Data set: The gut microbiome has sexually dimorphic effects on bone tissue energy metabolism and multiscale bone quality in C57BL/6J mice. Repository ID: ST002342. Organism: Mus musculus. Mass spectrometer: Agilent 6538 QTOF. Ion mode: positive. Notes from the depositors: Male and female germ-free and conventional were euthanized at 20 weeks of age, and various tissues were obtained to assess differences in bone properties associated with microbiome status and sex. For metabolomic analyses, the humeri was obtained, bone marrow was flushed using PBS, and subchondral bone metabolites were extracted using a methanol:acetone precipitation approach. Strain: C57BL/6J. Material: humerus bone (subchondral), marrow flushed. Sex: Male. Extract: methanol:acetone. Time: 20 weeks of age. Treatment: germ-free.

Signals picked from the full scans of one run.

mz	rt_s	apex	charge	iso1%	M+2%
99.998	1040	2.2e3	-	-	-
381.291	1040	1.8e3	-	-	-
138.097	1041	4.8e3	-	-	-
111.965	1041	1.6e3	-	-	-
1521.953	1041	1.2e3	-	-	-
121.968	1041	1.2e3	-	-	-
342.231	1041	1.1e3	-	-	-
201.883	1043	1.8e3	-	-	-
134.940	1043	1.6e3	-	-	-
160.176	1043	1.5e3	-	-	-
209.978	1043	9.1e2	-	-	-
126.997	1044	1.6e3	-	-	-
114.010	1047	1.1e3	-	-	-
142.945	1049	1.3e3	-	-	-
297.164	1049	1.2e3	-	-	-
111.011	1049	8.9e2	-	-	-
214.915	1051	3.8e3	-	-	-
149.042	1051	1.4e3	-	-	-
134.988	1051	1.1e3	-	-	-
146.077	1051	8.3e2	-	-	-
158.976	1053	2.3e3	-	-	-
120.949	1053	2.0e3	-	-	-
285.276	1053	2.0e3	-	-	-
105.940	1053	1.5e3	-	-	-
152.897	1053	1.4e3	-	-	-
266.954	1053	1.1e3	-	-	-
204.884	1053	1.1e3	-	-	-
220.932	1055	1.8e3	-	-	-
277.210	1056	1.2e3	-	-	-
295.188	1056	1.2e3	-	-	-
110.970	1058	1.3e3	-	-	-
285.271	1059	2.4e3	-	-	-
125.984	1059	2.1e3	-	-	-
114.914	1059	1.4e3	-	-	-
120.964	1060	6.0e3	-	-	-
201.883	1060	1.4e3	-	-	-
134.988	1063	1.5e3	-	-	-
1543.931	1063	1.2e3	-	-	-
116.947	1063	1.0e3	-	-	-
248.893	1066	1.1e3	-	-	-
